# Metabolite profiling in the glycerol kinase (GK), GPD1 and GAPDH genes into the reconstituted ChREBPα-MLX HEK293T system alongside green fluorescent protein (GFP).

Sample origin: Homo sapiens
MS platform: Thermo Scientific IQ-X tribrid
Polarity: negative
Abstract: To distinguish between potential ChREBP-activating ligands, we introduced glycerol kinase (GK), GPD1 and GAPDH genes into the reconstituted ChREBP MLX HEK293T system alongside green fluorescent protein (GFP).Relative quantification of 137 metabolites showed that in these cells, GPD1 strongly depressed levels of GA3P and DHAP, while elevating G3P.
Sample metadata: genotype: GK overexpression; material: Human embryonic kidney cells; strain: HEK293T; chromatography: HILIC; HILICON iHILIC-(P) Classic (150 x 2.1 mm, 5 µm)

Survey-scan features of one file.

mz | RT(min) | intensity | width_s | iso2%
157.123 | 1.48 | 4.0e7 | 5 | -
171.139 | 1.48 | 1.3e7 | 5 | -
116.959 | 1.48 | 8.2e5 | 5 | -
221.082 | 1.48 | 7.1e5 | 5 | -
273.098 | 1.48 | 4.5e5 | 5 | -
248.973 | 1.48 | 4.5e5 | 5 | -
116.928 | 1.48 | 4.1e5 | 5 | -
134.895 | 1.48 | 3.8e5 | 13 | -
177.092 | 1.48 | 3.6e5 | 6 | -
76.970 | 1.48 | 3.6e5 | 13 | -
234.077 | 1.48 | 3.5e5 | 6 | -
229.144 | 1.48 | 3.5e5 | 5 | -
100.986 | 1.48 | 3.4e5 | 6 | -
215.129 | 1.48 | 2.8e5 | 5 | -
138.941 | 1.48 | 2.8e5 | 5 | -
227.165 | 1.48 | 2.4e5 | 5 | -
255.233 | 1.48 | 2.3e5 | 5 | -
96.960 | 1.48 | 2.2e5 | 5 | -
190.087 | 1.48 | 2.1e5 | 6 | -
94.981 | 1.50 | 1.3e6 | 49 | -
213.149 | 1.50 | 9.8e5 | 6 | -
173.118 | 1.50 | 8.0e5 | 6 | -
112.052 | 1.50 | 6.8e5 | 45 | -
200.093 | 1.50 | 2.2e5 | 6 | -
143.108 | 1.53 | 1.1e7 | 6 | -
215.165 | 1.53 | 3.1e5 | 9 | -
211.097 | 1.53 | 2.7e5 | 10 | -
142.051 | 1.53 | 2.5e5 | 6 | -
116.043 | 1.53 | 2.2e5 | 6 | -
112.986 | 1.55 | 1.9e6 | 9 | -
229.108 | 1.55 | 6.5e5 | 7 | -
201.113 | 1.55 | 2.1e5 | 12 | -
285.126 | 1.58 | 4.0e5 | 7 | -
159.102 | 1.58 | 3.4e5 | 12 | -
172.991 | 1.58 | 3.3e5 | 7 | -
215.092 | 1.60 | 1.1e6 | 6 | -
145.087 | 1.60 | 5.2e5 | 7 | -
159.066 | 1.60 | 4.4e5 | 7 | -
524.299 | 1.60 | 4.3e5 | 6 | -
185.118 | 1.60 | 3.8e5 | 10 | -
241.108 | 1.60 | 3.4e5 | 19 | -
257.103 | 1.60 | 3.0e5 | 10 | -
101.061 | 1.60 | 3.0e5 | 7 | -
129.055 | 1.63 | 6.1e7 | 7 | 1
87.009 | 1.63 | 2.2e6 | 6 | -
599.319 | 1.63 | 1.6e6 | 6 | 8
597.304 | 1.63 | 1.6e6 | 6 | -
185.082 | 1.63 | 1.1e6 | 6 | -
242.176 | 1.63 | 4.4e5 | 6 | -
522.283 | 1.63 | 3.9e5 | 6 | -
289.129 | 1.63 | 3.3e5 | 9 | 34
619.288 | 1.63 | 3.1e5 | 6 | -
85.066 | 1.63 | 3.1e5 | 6 | -
255.124 | 1.63 | 2.6e5 | 12 | -
213.113 | 1.63 | 2.4e5 | 6 | -
171.103 | 1.65 | 1.1e6 | 12 | -
571.289 | 1.65 | 3.7e5 | 7 | -
199.098 | 1.68 | 5.1e5 | 9 | -
241.144 | 1.68 | 5.1e5 | 10 | -
331.142 | 1.68 | 3.7e5 | 7 | -
115.076 | 1.70 | 3.0e6 | 6 | -
201.077 | 1.70 | 9.4e5 | 7 | -
187.134 | 1.70 | 4.7e5 | 10 | -
227.092 | 1.70 | 4.1e5 | 18 | -
187.097 | 1.70 | 2.9e5 | 13 | -
846.586 | 1.70 | 2.9e5 | 7 | 17
259.118 | 1.70 | 2.6e5 | 21 | -
189.113 | 1.70 | 2.6e5 | 7 | -
273.134 | 1.70 | 2.5e5 | 34 | -
183.103 | 1.70 | 2.4e5 | 12 | -
131.071 | 1.73 | 3.5e6 | 7 | -
792.538 | 1.73 | 6.8e5 | 7 | 15
820.569 | 1.73 | 5.1e5 | 9 | 13
818.554 | 1.73 | 3.5e5 | 9 | -
190.054 | 1.73 | 2.3e5 | 6 | -
202.108 | 1.75 | 1.4e7 | 6 | 1
236.093 | 1.75 | 7.6e6 | 6 | 1
165.056 | 1.75 | 4.2e5 | 7 | -
115.040 | 1.78 | 1.2e7 | 7 | 1
157.050 | 1.78 | 1.0e6 | 7 | -
157.087 | 1.78 | 4.6e5 | 15 | -
195.033 | 1.78 | 3.9e5 | 7 | -
135.045 | 1.78 | 2.8e5 | 7 | -
127.076 | 1.80 | 6.8e5 | 7 | -
211.028 | 1.80 | 3.3e5 | 6 | -
169.087 | 1.80 | 3.2e5 | 10 | -
231.124 | 1.80 | 2.2e5 | 7 | -
99.045 | 1.80 | 2.1e5 | 10 | -
353.048 | 1.83 | 1.1e7 | 6 | 3
173.118 | 1.83 | 1.4e6 | 7 | -
89.024 | 1.83 | 8.3e5 | 30 | -
199.061 | 1.83 | 4.3e5 | 9 | -
227.129 | 1.83 | 3.6e5 | 6 | -
271.118 | 1.83 | 3.2e5 | 7 | -
171.066 | 1.83 | 2.5e5 | 10 | -
176.021 | 1.83 | 2.3e5 | 6 | 33
97.066 | 1.85 | 2.5e6 | 4 | -
245.103 | 1.85 | 6.6e5 | 13 | -
139.076 | 1.85 | 4.4e5 | 6 | -
371.059 | 1.85 | 4.0e5 | 6 | -
97.066 | 1.88 | 2.8e6 | 6 | -
173.045 | 1.88 | 1.9e6 | 6 | -
159.066 | 1.88 | 1.4e6 | 7 | -
101.024 | 1.88 | 1.3e6 | 6 | -
480.309 | 1.88 | 2.3e5 | 6 | -
220.065 | 1.90 | 2.8e6 | 7 | 4
478.293 | 1.90 | 5.9e5 | 7 | -
125.061 | 1.90 | 5.4e5 | 12 | -
192.066 | 1.90 | 4.7e5 | 6 | -
169.050 | 1.90 | 4.5e5 | 7 | -
436.283 | 1.90 | 3.5e5 | 7 | -
126.002 | 1.90 | 3.1e5 | 9 | -
201.113 | 1.90 | 2.6e5 | 10 | -
241.119 | 1.92 | 4.9e5 | 6 | -
190.054 | 1.95 | 2.0e7 | 6 | 5
117.056 | 1.95 | 1.2e7 | 6 | 1
188.093 | 1.95 | 9.0e6 | 6 | 1
101.061 | 1.95 | 1.8e6 | 9 | -
142.051 | 1.95 | 1.3e6 | 6 | 1
194.013 | 1.95 | 1.2e6 | 10 | 4
143.071 | 1.95 | 1.1e6 | 7 | -
148.044 | 1.95 | 1.1e6 | 6 | 5
203.092 | 1.95 | 6.9e5 | 9 | -
89.024 | 1.95 | 6.4e5 | 9 | -
112.986 | 1.95 | 6.0e5 | 46 | -
213.077 | 1.95 | 5.6e5 | 7 | -
452.278 | 1.95 | 4.9e5 | 6 | -
231.087 | 1.95 | 3.3e5 | 18 | -
248.973 | 1.95 | 3.0e5 | 27 | -
71.050 | 1.95 | 2.9e5 | 6 | -
176.039 | 1.95 | 2.5e5 | 6 | -
243.104 | 1.95 | 2.2e5 | 6 | -
187.061 | 1.95 | 2.2e5 | 13 | -
121.029 | 1.97 | 8.4e6 | 7 | -
209.045 | 2.00 | 5.9e5 | 7 | -
159.103 | 2.00 | 3.7e5 | 9 | -
112.040 | 2.00 | 3.5e5 | 13 | -
174.023 | 2.02 | 1.2e6 | 13 | -
178.051 | 2.02 | 1.2e6 | 7 | -
130.033 | 2.02 | 4.1e5 | 12 | -
584.355 | 2.02 | 2.7e5 | 6 | -
158.082 | 2.02 | 2.4e5 | 7 | -
582.341 | 2.05 | 8.7e5 | 6 | -
172.061 | 2.05 | 6.0e5 | 7 | -
435.251 | 2.05 | 4.5e5 | 7 | -
128.072 | 2.05 | 4.0e5 | 7 | -
175.061 | 2.05 | 3.4e5 | 12 | -
111.082 | 2.07 | 2.1e5 | 6 | -
129.056 | 2.10 | 1.9e6 | 12 | -
556.325 | 2.10 | 1.2e6 | 6 | 5
176.039 | 2.10 | 6.2e5 | 9 | 4
409.236 | 2.10 | 5.7e5 | 6 | -
146.028 | 2.10 | 5.4e5 | 8 | -
188.056 | 2.10 | 3.9e5 | 11 | -
128.035 | 2.10 | 2.7e5 | 12 | -
235.119 | 2.10 | 2.3e5 | 9 | -
145.051 | 2.12 | 1.3e6 | 6 | -
87.009 | 2.12 | 7.8e5 | 8 | -
217.108 | 2.12 | 5.0e5 | 8 | -
127.040 | 2.12 | 4.4e5 | 9 | 4
542.346 | 2.12 | 3.0e5 | 6 | -
554.309 | 2.12 | 2.9e5 | 6 | -
87.045 | 2.15 | 1.2e6 | 6 | -
275.104 | 2.15 | 4.1e5 | 6 | -
143.035 | 2.15 | 3.0e5 | 6 | -
136.991 | 2.17 | 7.1e5 | 8 | 5
528.294 | 2.17 | 2.3e5 | 6 | -
178.027 | 2.20 | 7.8e5 | 6 | -
357.061 | 2.20 | 5.5e5 | 6 | -
100.023 | 2.20 | 4.6e5 | 5 | -
144.012 | 2.20 | 3.0e5 | 5 | -
192.033 | 2.22 | 5.1e6 | 6 | 4
162.023 | 2.22 | 3.0e6 | 6 | -
114.056 | 2.22 | 1.5e6 | 6 | -
191.082 | 2.22 | 8.7e5 | 5 | -
158.046 | 2.22 | 4.3e5 | 6 | -
143.071 | 2.22 | 3.1e5 | 6 | -
84.045 | 2.22 | 2.9e5 | 6 | -
252.087 | 2.28 | 4.1e5 | 6 | -
89.024 | 2.30 | 5.8e5 | 14 | -
166.054 | 2.33 | 2.5e5 | 63 | 4
94.980 | 2.35 | 9.5e5 | 14 | -
110.976 | 2.41 | 7.7e5 | 14 | 4
103.040 | 2.43 | 9.7e5 | 6 | -
82.954 | 2.43 | 3.6e5 | 13 | -
82.954 | 2.48 | 3.5e5 | 6 | -
103.040 | 2.51 | 1.0e6 | 9 | -
94.981 | 2.54 | 9.9e5 | 29 | -
121.041 | 2.54 | 4.6e5 | 11 | -
145.050 | 2.54 | 4.1e5 | 6 | -
134.047 | 2.56 | 4.6e5 | 22 | -
191.082 | 2.56 | 2.7e5 | 16 | -
129.019 | 2.69 | 5.5e6 | 8 | 1
85.029 | 2.69 | 1.5e6 | 8 | -
166.018 | 2.80 | 1.3e6 | 12 | 4
160.061 | 2.80 | 7.3e5 | 20 | 1
115.004 | 2.80 | 4.3e5 | 8 | -
252.087 | 2.80 | 3.3e5 | 22 | 2
218.103 | 2.82 | 7.1e6 | 14 | 1
130.051 | 2.82 | 1.2e6 | 14 | 1
88.040 | 2.82 | 8.8e5 | 12 | -
437.214 | 2.82 | 2.2e5 | 11 | 4
168.066 | 2.85 | 1.8e6 | 9 | -
190.018 | 2.85 | 3.8e5 | 17 | 5
281.099 | 2.87 | 4.6e5 | 11 | 1
190.072 | 2.90 | 1.1e6 | 12 | 1
126.905 | 2.90 | 1.1e6 | 9 | -
173.045 | 2.90 | 2.9e5 | 14 | -
146.046 | 2.90 | 2.3e5 | 11 | -
90.028 | 2.95 | 3.0e5 | 8 | -
89.024 | 2.98 | 7.4e6 | 6 | -
90.028 | 3.10 | 9.6e5 | 15 | -
89.024 | 3.13 | 2.2e7 | 14 | -
186.045 | 3.50 | 1.7e6 | 56 | -
187.042 | 3.57 | 7.1e6 | 56 | -
181.050 | 3.67 | 2.7e5 | 48 | -
87.009 | 3.67 | 2.3e5 | 28 | -
221.012 | 3.74 | 9.7e5 | 32 | -
293.033 | 3.74 | 2.5e5 | 16 | -
89.024 | 3.79 | 4.6e7 | 6 | -
89.024 | 3.84 | 5.6e7 | 10 | 1
87.009 | 3.86 | 2.5e5 | 14 | -
90.028 | 3.91 | 2.2e6 | 6 | -
160.061 | 3.91 | 1.1e6 | 6 | -
103.040 | 3.93 | 2.3e6 | 4 | -
199.037 | 3.93 | 4.3e5 | 6 | -
73.029 | 3.93 | 3.5e5 | 4 | -
217.052 | 3.93 | 2.5e5 | 4 | -
146.046 | 3.96 | 6.9e6 | 6 | 1
102.056 | 3.96 | 3.6e5 | 6 | -
326.124 | 4.01 | 4.0e5 | 9 | 2
112.051 | 4.01 | 2.7e5 | 11 | -
292.140 | 4.06 | 2.5e5 | 9 | -
124.991 | 4.11 | 1.3e6 | 8 | 4
237.091 | 4.16 | 7.5e6 | 13 | 4
475.189 | 4.16 | 4.8e5 | 9 | 8
128.035 | 4.24 | 7.4e7 | 7 | 1
89.024 | 4.24 | 1.9e7 | 16 | -
129.039 | 4.24 | 4.3e6 | 7 | 1
112.986 | 4.24 | 2.5e5 | 13 | -
76.970 | 4.24 | 2.4e5 | 9 | -
126.020 | 4.24 | 2.3e5 | 9 | -
176.056 | 4.26 | 2.9e5 | 7 | -
144.030 | 4.26 | 2.6e5 | 9 | -
90.028 | 4.33 | 2.8e5 | 6 | -
217.083 | 4.39 | 3.0e6 | 9 | 1
455.181 | 4.39 | 5.5e5 | 10 | 3
104.035 | 4.41 | 2.8e5 | 5 | -
146.046 | 4.44 | 1.1e7 | 10 | 1
74.025 | 4.44 | 7.8e5 | 9 | -
98.025 | 4.44 | 3.2e5 | 10 | -
116.035 | 4.46 | 7.5e5 | 7 | 1
164.071 | 4.51 | 1.2e7 | 9 | -
147.045 | 4.51 | 6.9e5 | 7 | -
80.917 | 4.51 | 6.8e5 | 6 | -
89.024 | 4.53 | 7.4e6 | 19 | -
78.919 | 4.53 | 6.3e5 | 9 | -
192.033 | 4.53 | 3.7e5 | 7 | 3
187.072 | 4.56 | 3.9e5 | 7 | 10
80.917 | 4.58 | 5.6e5 | 7 | -
203.067 | 4.71 | 2.5e5 | 11 | -
94.981 | 4.73 | 6.2e5 | 9 | -
89.024 | 4.76 | 5.2e6 | 6 | -
94.981 | 4.91 | 9.7e5 | 20 | -
116.035 | 4.91 | 4.9e5 | 24 | -
74.025 | 4.91 | 4.1e5 | 9 | -
130.087 | 5.01 | 1.4e7 | 11 | -
131.091 | 5.01 | 9.6e5 | 11 | -
121.051 | 5.01 | 3.4e5 | 9 | -
151.026 | 5.04 | 1.6e6 | 11 | -
130.090 | 5.04 | 2.2e5 | 8 | 21
94.981 | 5.06 | 5.6e5 | 6 | -
74.025 | 5.06 | 3.9e5 | 17 | -
116.035 | 5.09 | 4.2e5 | 6 | -
116.072 | 5.09 | 2.7e5 | 8 | -
96.970 | 5.12 | 3.4e5 | 8 | -
192.033 | 5.24 | 1.1e6 | 18 | 4
130.087 | 5.27 | 1.1e7 | 11 | -
131.091 | 5.27 | 7.3e5 | 11 | -
139.051 | 5.27 | 2.3e5 | 11 | -
148.044 | 5.40 | 1.6e6 | 12 | 3
187.072 | 5.45 | 2.9e6 | 12 | -
256.059 | 5.45 | 6.7e5 | 20 | 31
185.057 | 5.47 | 5.5e5 | 11 | 4
89.024 | 5.57 | 1.1e7 | 9 | -
96.970 | 5.57 | 2.6e6 | 8 | -
218.103 | 5.57 | 4.3e5 | 11 | -
310.096 | 5.57 | 2.7e5 | 9 | 4
203.067 | 5.60 | 4.4e6 | 9 | 1
128.035 | 5.60 | 2.3e6 | 18 | -
173.057 | 5.60 | 1.6e6 | 9 | 1
243.062 | 5.60 | 1.6e6 | 8 | 1
203.082 | 5.60 | 1.1e6 | 9 | -
98.967 | 5.60 | 9.9e5 | 8 | -
210.931 | 5.60 | 3.6e5 | 49 | -
108.902 | 5.60 | 2.3e5 | 25 | -
239.044 | 5.60 | 2.2e5 | 9 | 34
96.970 | 5.62 | 2.6e6 | 6 | -
208.934 | 5.62 | 9.4e5 | 34 | -
157.025 | 5.62 | 3.2e5 | 23 | -
113.036 | 5.62 | 2.3e5 | 12 | -
96.970 | 5.75 | 1.2e6 | 6 | -
155.046 | 5.78 | 5.0e5 | 9 | -
256.094 | 5.81 | 4.1e5 | 9 | 1
146.082 | 5.86 | 2.6e5 | 9 | -
187.038 | 5.88 | 2.8e6 | 11 | 34
255.035 | 5.88 | 5.4e5 | 14 | -
96.970 | 5.91 | 2.4e6 | 11 | -
98.967 | 5.91 | 9.1e5 | 15 | -
192.033 | 5.93 | 2.5e6 | 11 | 4
233.078 | 5.93 | 8.7e5 | 8 | -
152.996 | 5.96 | 1.1e6 | 9 | 1
173.057 | 5.99 | 8.4e5 | 9 | -
116.072 | 6.01 | 3.1e6 | 12 | -
392.167 | 6.01 | 3.6e5 | 9 | 3
96.970 | 6.04 | 1.7e6 | 6 | -
180.033 | 6.06 | 3.5e5 | 10 | -
236.060 | 6.11 | 6.8e5 | 7 | 6
134.895 | 6.11 | 4.4e5 | 13 | -
102.020 | 6.11 | 3.9e5 | 8 | -
114.056 | 6.14 | 2.2e7 | 6 | -
115.059 | 6.14 | 1.2e6 | 9 | -
105.019 | 6.14 | 6.2e5 | 6 | -
142.051 | 6.14 | 4.5e5 | 12 | -
132.868 | 6.14 | 3.2e5 | 18 | -
187.097 | 6.14 | 2.3e5 | 7 | -
134.865 | 6.14 | 2.1e5 | 18 | -
98.967 | 6.16 | 2.0e6 | 13 | -
114.056 | 6.18 | 2.1e7 | 9 | -
360.087 | 6.18 | 7.1e5 | 7 | 4
143.035 | 6.18 | 5.6e5 | 12 | -
102.020 | 6.18 | 5.5e5 | 6 | -
101.024 | 6.18 | 4.7e5 | 12 | -
125.001 | 6.18 | 2.4e5 | 9 | -
89.024 | 6.21 | 2.0e7 | 16 | 1
179.056 | 6.21 | 5.7e6 | 7 | 1
96.970 | 6.21 | 5.3e6 | 16 | -
367.105 | 6.21 | 1.9e6 | 6 | 3
154.087 | 6.21 | 1.2e6 | 13 | -
161.045 | 6.21 | 7.3e5 | 10 | -
113.024 | 6.21 | 5.1e5 | 12 | -
366.109 | 6.21 | 4.9e5 | 6 | -
232.065 | 6.21 | 4.5e5 | 13 | 4
87.009 | 6.21 | 3.8e5 | 10 | 3
119.035 | 6.21 | 3.4e5 | 12 | -
71.014 | 6.21 | 3.1e5 | 12 | -
131.035 | 6.21 | 2.8e5 | 12 | -
215.032 | 6.23 | 3.9e7 | 10 | 34
128.035 | 6.23 | 4.2e6 | 12 | 1
157.037 | 6.23 | 1.9e6 | 9 | 2
149.045 | 6.23 | 1.6e6 | 7 | -
112.986 | 6.23 | 1.4e6 | 12 | -
245.043 | 6.23 | 4.9e5 | 9 | 32
108.902 | 6.23 | 2.8e5 | 15 | -
256.059 | 6.23 | 2.4e5 | 7 | -
275.071 | 6.26 | 4.1e5 | 7 | 19
98.967 | 6.28 | 1.8e6 | 6 | -
102.020 | 6.28 | 5.8e5 | 7 | -
208.934 | 6.28 | 4.2e5 | 7 | -
128.035 | 6.30 | 5.1e6 | 20 | -
117.019 | 6.30 | 3.7e5 | 22 | -
135.030 | 6.33 | 8.7e6 | 8 | 1
75.009 | 6.33 | 5.8e5 | 7 | -
222.044 | 6.33 | 2.3e5 | 7 | -
287.052 | 6.41 | 2.2e5 | 8 | -
111.020 | 6.41 | 2.1e5 | 8 | -
89.025 | 6.48 | 2.3e6 | 6 | -
245.043 | 6.51 | 1.3e7 | 4 | 1
96.970 | 6.51 | 3.9e6 | 8 | -
167.021 | 6.51 | 3.4e6 | 6 | -
211.001 | 6.51 | 1.6e6 | 5 | -
98.967 | 6.51 | 1.5e6 | 8 | -
112.986 | 6.51 | 1.4e6 | 20 | -
149.045 | 6.51 | 1.3e6 | 6 | -
316.097 | 6.51 | 1.3e6 | 6 | -
168.078 | 6.51 | 5.0e5 | 6 | -
140.072 | 6.51 | 4.8e5 | 4 | -
190.072 | 6.51 | 2.6e5 | 6 | -
217.048 | 6.53 | 9.1e6 | 6 | 34
180.066 | 6.53 | 3.2e6 | 7 | -
165.040 | 6.53 | 2.3e6 | 6 | 1
378.097 | 6.53 | 2.3e6 | 6 | 4
146.082 | 6.53 | 6.3e5 | 8 | -
305.045 | 6.53 | 5.7e5 | 6 | 4
196.074 | 6.53 | 4.6e5 | 8 | 32
299.037 | 6.53 | 3.4e5 | 6 | -
179.056 | 6.53 | 2.2e5 | 6 | -
371.136 | 6.56 | 1.4e6 | 6 | 3
370.140 | 6.56 | 3.4e5 | 4 | -
114.056 | 6.58 | 2.6e6 | 21 | -
94.980 | 6.58 | 8.6e5 | 6 | -
101.024 | 6.58 | 3.9e5 | 9 | -
116.072 | 6.58 | 3.2e5 | 23 | -
89.027 | 6.58 | 2.6e5 | 24 | -
181.071 | 6.61 | 6.4e6 | 9 | 1
195.051 | 6.63 | 1.1e7 | 7 | 1
385.116 | 6.63 | 1.3e6 | 9 | 3
176.056 | 6.63 | 7.9e5 | 6 | -
384.119 | 6.63 | 3.3e5 | 9 | -
399.095 | 6.63 | 3.0e5 | 6 | -
